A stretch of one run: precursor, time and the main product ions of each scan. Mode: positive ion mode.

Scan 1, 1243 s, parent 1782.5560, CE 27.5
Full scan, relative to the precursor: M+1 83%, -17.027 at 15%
# Ion m/z	relative abundance
123.1165	11
131.0858	8
133.1012	11
135.1166	14
147.1168	9
149.1328	8
151.1478	7
161.1320	10
163.1483	6
175.1481	6
203.1799	20
239.2371	6
247.2425	7
263.2375	9
265.2534	24
269.2271	12
287.2385	9
313.2753	9
337.2765	7
339.2900	32
340.2950	7
549.4935	11
575.5044	55
576.5057	17
577.5204	62
578.5197	25
599.5037	9
601.5206	69
602.5268	19
603.5363	100
604.5400	26
625.5209	18
626.5213	7
627.5390	7
629.5545	9
651.5388	12

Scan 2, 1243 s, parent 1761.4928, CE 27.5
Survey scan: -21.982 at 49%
# Ion m/z	relative abundance
135.1168	2
265.2528	3
339.2926	2
575.5077	5
577.5162	5
578.5204	3
597.4875	9
599.4968	4
601.5213	12
602.5272	5
603.5322	14
604.5360	5
605.5424	2
623.5035	21
625.5187	11
647.5023	4
648.5109	2
853.7299	4
854.7277	4
879.7441	73
880.7416	6
881.7547	2
903.7399	7
904.7502	10
905.7592	100
906.7715	3
929.7609	12
930.7619	22
931.7643	7
955.7747	3
956.7759	4
957.7828	3

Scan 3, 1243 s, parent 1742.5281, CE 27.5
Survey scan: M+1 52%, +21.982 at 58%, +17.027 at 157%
# Ion m/z	relative abundance
175.3386	5
181.4594	6
217.7861	5
247.2697	6
363.1951	6
412.6641	6
523.9083	7
620.3004	8
625.5167	12
760.2522	7
834.7589	15
929.7623	100
930.7690	84
1047.8629	10
1102.7184	9

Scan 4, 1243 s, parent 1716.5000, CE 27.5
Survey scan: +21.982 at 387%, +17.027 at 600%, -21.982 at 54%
# Ion m/z	relative abundance
121.1010	9
135.1166	11
149.1335	12
151.3590	8
205.6248	10
265.2549	14
570.5506	43
571.5532	44
572.5552	22
599.5084	21
601.5210	70
602.5246	100
603.5267	88
604.5379	80
605.5420	42
625.5183	19
647.5010	17
833.7551	24
834.7587	19
882.7356	17
903.7419	99
904.7473	83
905.7590	97

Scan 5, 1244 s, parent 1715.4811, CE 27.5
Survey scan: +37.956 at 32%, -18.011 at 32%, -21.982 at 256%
# Ion m/z	relative abundance
121.1010	12
123.1168	7
135.1166	12
149.1324	6
225.2215	5
247.2428	4
263.2379	8
264.2425	5
265.2532	14
266.2567	6
339.2896	6
340.2930	5
523.4725	15
524.4766	15
525.4844	6
570.5494	38
571.5522	44
572.5557	12
577.5150	5
599.5002	6
601.5204	84
602.5248	100
603.5321	73
604.5408	56
605.5424	20
834.7573	7
854.7449	5
855.7390	7
856.7471	6
880.7547	8
881.7471	13
882.7628	7
883.7666	5
903.7443	29
907.7721	6
908.7708	7

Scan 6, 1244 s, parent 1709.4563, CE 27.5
# Ion m/z	relative abundance
121.1014	15
123.1171	14
135.1170	16
137.1329	7
149.1327	8
239.2390	9
263.2382	8
265.2535	23
266.2572	13
313.2756	7
339.2929	12
549.4904	40
550.4926	55
551.4984	34
552.5048	14
575.5052	68
576.5083	100
577.5160	91
578.5229	83
579.5258	52
580.5344	15
601.5206	50
602.5249	78
603.5323	74
604.5370	64
605.5421	33
606.5494	11
827.7188	12
853.7299	18
877.7399	10
879.7426	26
903.7464	24
904.7545	15
905.7601	9
929.7676	12
930.7646	8

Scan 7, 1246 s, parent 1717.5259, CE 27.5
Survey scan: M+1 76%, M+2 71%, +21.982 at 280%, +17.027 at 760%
# Ion m/z	relative abundance
156.6177	2
184.0393	2
315.1931	3
374.4669	3
473.3351	3
570.5494	5
592.5314	4
601.5198	16
603.5361	11
604.5446	5
605.5434	3
623.5013	23
625.5154	8
703.5563	4
767.6082	4
834.7550	24
905.7599	100
906.7624	7

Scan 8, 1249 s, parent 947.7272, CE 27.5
# Ion m/z	relative abundance
91.9498	19
93.0706	3
95.0860	4
144.8810	3
331.7346	2
575.4992	5
577.5193	8
597.4844	10
599.4968	7
601.5179	4
623.5018	7
879.7433	100

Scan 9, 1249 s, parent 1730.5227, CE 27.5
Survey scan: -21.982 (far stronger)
# Ion m/z	relative abundance
128.2176	9
161.1343	12
164.8837	10
168.0208	10
189.4518	11
263.2396	12
266.6951	14
387.3053	13
390.9684	14
551.5137	18
575.5028	86
577.5206	68
601.5221	100
603.5385	22
1416.3943	21

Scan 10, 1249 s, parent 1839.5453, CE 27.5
# Ion m/z	relative abundance
131.3060	7
143.3717	9
244.1706	11
347.9421	10
402.8091	13
420.2987	11
623.5055	19
625.5225	26
651.5364	17
673.5170	18
879.7424	16
905.7509	26
906.7647	21
929.7592	23
931.7730	22
955.7708	100
956.7756	56
981.8003	38
982.8011	28

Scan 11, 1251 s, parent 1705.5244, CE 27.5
# Ion m/z	relative abundance
121.1016	7
123.1173	7
135.1172	6
137.1331	3
149.1328	4
163.1481	2
239.2375	9
245.2271	4
247.2422	4
263.2378	9
265.2534	9
313.2743	5
339.2907	4
523.4756	2
549.4897	19
550.4919	7
551.5061	21
552.5080	9
575.5056	100
576.5089	37
577.5211	57
578.5239	22
601.5206	50
602.5248	20
603.5372	14
604.5388	6

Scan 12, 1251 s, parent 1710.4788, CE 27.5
# Ion m/z	relative abundance
551.5053	3
571.4735	4
573.4873	4
575.5056	16
576.5076	5
577.5203	8
578.5231	4
597.4869	23
598.4903	9
599.5023	11
600.5137	3
601.5218	8
602.5270	4
603.5342	2
623.5032	13
624.5084	5
625.5193	4
827.7090	4
828.7153	2
853.7281	67
854.7322	48
879.7440	100
880.7475	72
905.7597	15
906.7625	13

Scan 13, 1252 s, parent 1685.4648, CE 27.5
# Ion m/z	relative abundance
116.4293	2
119.1315	2
121.5723	2
122.0808	2
127.1533	2
128.7444	2
138.9366	2
155.5117	3
169.2915	3
263.2361	3
304.1442	4
315.5859	3
354.2894	4
571.4755	6
575.5066	18
576.5080	5
577.5212	17
597.4893	24
598.4924	11
599.5058	9
600.5091	8
601.5217	6
603.5355	5
623.5020	18
624.5030	7
625.5200	4
827.7144	40
828.7158	30
853.7285	86
854.7314	67
854.8917	6
879.7453	100
880.7487	87
905.7646	40
906.7596	22
1446.2708	5

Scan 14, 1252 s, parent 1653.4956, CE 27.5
# Ion m/z	relative abundance
121.1011	7
123.1168	14
135.1172	7
135.4539	6
153.9506	7
184.1022	7
192.3302	6
200.5168	6
218.7159	7
239.2367	18
265.2534	10
296.2068	8
495.4386	13
523.4767	47
524.4746	12
549.4899	43
550.4929	11
551.5067	36
552.5084	19
575.5049	100
576.5071	53
577.5226	87
578.5251	35
579.5353	13
601.5197	59
602.5276	31
669.2839	12
696.0972	10
907.5780	12

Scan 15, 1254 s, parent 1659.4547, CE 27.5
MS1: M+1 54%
# Ion m/z	relative abundance
123.3157	11
148.0915	14
153.8258	15
202.1725	13
221.8224	14
263.8974	13
273.5640	17
321.8257	18
686.3786	19
827.7133	26
854.7336	32
879.7489	100
880.7401	87
970.3987	26
1030.6875	22
1460.9867	25
1494.0809	23

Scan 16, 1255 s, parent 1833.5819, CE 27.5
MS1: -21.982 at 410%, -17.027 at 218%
# Ion m/z	relative abundance
146.9021	44
202.0969	48
266.8889	60
332.9771	60
378.8405	78
411.3300	66
522.9525	71
1124.2083	79
1528.0057	100
1679.4253	93

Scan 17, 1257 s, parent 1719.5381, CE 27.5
# Ion m/z	relative abundance
121.1012	21
135.1164	15
137.1329	9
197.5657	12
218.7948	11
223.3532	10
239.2367	17
251.2361	13
263.2380	17
265.2535	20
313.2755	18
339.2901	18
551.5026	22
563.5093	56
564.5089	38
575.5069	88
576.5123	39
577.5239	100
578.5243	49
589.5258	43
590.5245	30
601.5204	95
602.5215	34
603.5408	65
729.2589	16

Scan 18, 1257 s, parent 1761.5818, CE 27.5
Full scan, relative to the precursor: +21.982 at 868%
# Ion m/z	relative abundance
141.0060	24
195.6982	26
212.9177	27
258.2954	26
283.5966	30
336.0335	40
519.8483	34
577.5209	100
578.5260	93
580.5375	39
602.5286	86
604.5407	71
637.9728	38
770.9578	40
879.7539	46
905.7782	68

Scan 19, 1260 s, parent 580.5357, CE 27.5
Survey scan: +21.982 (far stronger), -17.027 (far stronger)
# Ion m/z	relative abundance
57.0703	73
70.0739	39
71.0858	60
79.0633	42
81.0704	56
82.0734	39
85.1017	49
90.0740	36
91.9482	80
95.0861	85
109.1019	40
116.1047	39
149.0582	39
173.1528	39
520.6392	41
580.5387	100

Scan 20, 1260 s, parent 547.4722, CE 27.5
# Ion m/z	relative abundance
67.0546	31
71.0860	45
83.0860	33
91.9530	100
95.0858	53
113.0431	29
243.1812	39
448.9597	39

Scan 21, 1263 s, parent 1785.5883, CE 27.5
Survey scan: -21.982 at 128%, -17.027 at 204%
# Ion m/z	relative abundance
131.8209	4
132.6916	4
133.1014	6
135.1175	10
137.1317	5
149.1332	5
183.6679	5
198.8888	6
203.1791	9
249.2137	5
265.2536	12
269.2284	9
287.2388	9
339.2916	20
341.3066	10
427.4865	8
484.1481	7
577.5208	75
601.5247	7
603.5389	100
605.5546	29
625.5169	18
627.5361	15

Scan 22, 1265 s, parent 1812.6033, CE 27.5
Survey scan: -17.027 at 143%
# Ion m/z	relative abundance
135.1166	15
167.5522	10
176.8261	11
203.1808	20
204.5078	12
265.2542	16
268.3116	13
339.2921	31
341.3098	17
577.5225	57
603.5384	100
604.5421	32
605.5574	29
815.0603	20
883.7629	29
1059.4037	20

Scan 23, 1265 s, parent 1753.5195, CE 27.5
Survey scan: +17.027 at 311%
# Ion m/z	relative abundance
138.5203	33
189.5779	39
189.5988	36
360.9596	46
605.4186	52
746.2288	62
881.7527	93
893.7573	100

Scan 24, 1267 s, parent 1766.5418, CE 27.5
# Ion m/z	relative abundance
265.2539	3
577.5201	9
578.5256	3
599.5032	13
600.5095	4
601.5189	3
603.5369	18
604.5402	7
605.5482	3
623.5036	4
625.5184	26
626.5220	9
627.5303	3
651.5380	2
881.7599	67
882.7635	36
907.7753	100
908.7788	54
933.7873	4
934.8000	3

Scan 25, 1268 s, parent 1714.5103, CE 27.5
# Ion m/z	relative abundance
265.2530	3
551.5030	4
573.4857	5
577.5206	22
578.5239	8
599.5032	27
600.5063	12
603.5364	7
604.5382	4
625.5190	12
626.5234	5
855.7440	67
856.7477	42
881.7601	100
882.7635	70
907.7748	7
908.7818	4

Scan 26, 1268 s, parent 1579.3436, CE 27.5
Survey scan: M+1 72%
# Ion m/z	relative abundance
259.6825	2
265.2536	2
309.5235	2
351.2302	3
554.0664	2
577.5247	11
578.5248	7
592.0666	2
599.5043	14
600.5027	9
603.5355	7
604.5440	6
625.5168	12
626.5217	5
719.5704	3
814.1646	2
875.5300	3
881.7596	100
882.7643	99
1160.9955	3

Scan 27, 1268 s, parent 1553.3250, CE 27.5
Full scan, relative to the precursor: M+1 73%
# Ion m/z	relative abundance
122.9345	3
127.4761	4
191.6460	5
198.5117	5
232.3080	5
283.6975	6
284.9058	6
318.8366	5
325.4081	7
366.7476	6
456.4975	6
551.5096	10
577.5211	14
578.5269	7
599.5045	20
600.5078	16
719.5773	9
738.7892	6
855.7449	100
856.7485	89
899.6040	6

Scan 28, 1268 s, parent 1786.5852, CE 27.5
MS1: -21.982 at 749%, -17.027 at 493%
# Ion m/z	relative abundance
126.5204	7
133.1006	12
150.1549	10
167.2629	10
203.1798	18
249.2295	11
324.1404	14
339.2912	21
341.3067	16
341.5894	12
348.8974	12
577.5219	60
578.5273	15
603.5374	100
605.5557	54
631.5741	13
764.2019	16
1380.5752	17

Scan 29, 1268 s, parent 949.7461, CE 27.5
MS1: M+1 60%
# Ion m/z	relative abundance
67.9112	3
71.0859	3
83.0857	3
91.9525	12
94.0625	2
97.1024	3
97.9679	2
97.9735	5
109.1028	3
130.1172	2
265.2546	4
489.1053	3
537.7607	3
577.5258	12
599.5037	16
603.5353	8
617.1293	3
625.5176	12
713.5839	3
779.3118	3
880.5280	3
881.7592	100
882.0267	4

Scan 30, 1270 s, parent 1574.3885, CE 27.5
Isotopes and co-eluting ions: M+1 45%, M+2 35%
# Ion m/z	relative abundance
109.1012	9
121.1014	3
125.7699	2
136.0546	2
239.2372	5
247.2422	4
248.2203	3
252.3898	3
265.2537	13
266.2550	3
334.8875	3
577.5215	100
578.5234	54
603.5361	57
604.5364	34
1074.0103	5

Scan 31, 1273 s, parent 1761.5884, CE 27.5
# Ion m/z	relative abundance
121.1023	15
151.1467	12
187.6237	15
209.6986	15
265.2529	19
332.3574	20
341.1556	20
352.9090	22
543.9525	25
577.5195	100
601.5269	27
603.5365	88
604.5370	29
755.9869	23
850.6672	21
1678.3062	26

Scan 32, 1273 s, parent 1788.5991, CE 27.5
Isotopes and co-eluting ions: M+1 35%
# Ion m/z	relative abundance
131.6417	45
132.6351	35
265.2530	67
327.1705	53
502.6500	67
603.5364	100
1329.6746	81
1334.4215	85

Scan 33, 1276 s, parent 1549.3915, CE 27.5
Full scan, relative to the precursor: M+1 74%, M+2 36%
# Ion m/z	relative abundance
108.8929	3
119.5166	3
123.1166	5
149.1334	5
173.8254	4
187.4346	4
189.2359	4
247.2442	6
265.2542	7
288.0404	6
311.7126	5
386.8003	5
473.6398	6
575.5065	11
577.5212	100
598.6708	8
603.5390	61
780.3096	7

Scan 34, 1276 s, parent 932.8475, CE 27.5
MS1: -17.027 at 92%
# Ion m/z	relative abundance
67.0081	53
81.0699	100
83.0859	76
95.0861	80
109.1018	82
143.1111	58
159.0598	61
253.9786	64
314.7941	65
314.9861	63
556.3130	71
721.4193	59
747.8428	67
826.5319	69

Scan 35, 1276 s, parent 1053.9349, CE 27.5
# Ion m/z	relative abundance
74.0990	3
82.0085	3
86.0966	6
91.9488	4
125.0003	3
184.0740	100
426.7798	4
469.8822	4
547.2662	4
550.4706	3
752.6884	3

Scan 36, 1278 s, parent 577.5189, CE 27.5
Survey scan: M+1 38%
# Ion m/z	relative abundance
50.9193	4
55.0547	23
57.0704	83
67.0545	42
69.0702	62
71.0859	67
79.0545	5
81.0702	84
83.0858	74
85.1014	42
91.9499	21
91.9554	10
93.0367	5
93.0703	11
95.0859	100
97.1015	51
107.0859	9
109.1017	57
111.1172	17
118.0771	5
121.1016	30
123.1170	29
125.1328	8
135.1175	23
137.1332	14
149.1332	14
151.1489	7
165.1651	8
239.2377	16
247.2415	6
265.2533	22
281.7048	6
577.5157	65

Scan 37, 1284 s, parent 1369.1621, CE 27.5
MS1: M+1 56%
# Ion m/z	relative abundance
147.1176	2
161.1336	3
327.2303	89
328.2338	23
369.3539	5
370.3557	4
695.5761	100
696.5800	93
696.7040	3

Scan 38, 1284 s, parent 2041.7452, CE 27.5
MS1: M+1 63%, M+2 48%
# Ion m/z	relative abundance
327.2300	44
369.3536	8
370.3540	3
535.0812	2
695.5764	100
696.5806	22
1499.5304	2
1824.9277	3
1903.8479	3

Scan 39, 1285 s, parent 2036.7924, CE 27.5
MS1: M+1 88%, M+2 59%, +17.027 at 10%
# Ion m/z	relative abundance
147.1166	9
149.1320	3
161.1324	10
163.1490	2
175.1485	5
179.1797	2
189.1635	4
201.1639	3
233.2270	4
243.2117	5
247.2434	3
257.2265	5
259.2436	4
273.2582	3
287.2732	4
369.3528	100
370.3570	13
454.6845	3
534.4879	3
796.5806	4
1028.0358	4
1405.0454	4
2018.7480	4

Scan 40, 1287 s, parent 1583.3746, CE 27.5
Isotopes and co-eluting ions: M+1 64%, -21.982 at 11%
# Ion m/z	relative abundance
112.8973	16
113.7364	15
127.2970	19
251.7669	22
290.2823	25
725.1083	31
837.9360	33
884.7775	39
909.7972	58
910.7963	100
1522.7592	36

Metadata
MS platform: Thermo Q Exactive Orbitrap
Run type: pooled QC
Run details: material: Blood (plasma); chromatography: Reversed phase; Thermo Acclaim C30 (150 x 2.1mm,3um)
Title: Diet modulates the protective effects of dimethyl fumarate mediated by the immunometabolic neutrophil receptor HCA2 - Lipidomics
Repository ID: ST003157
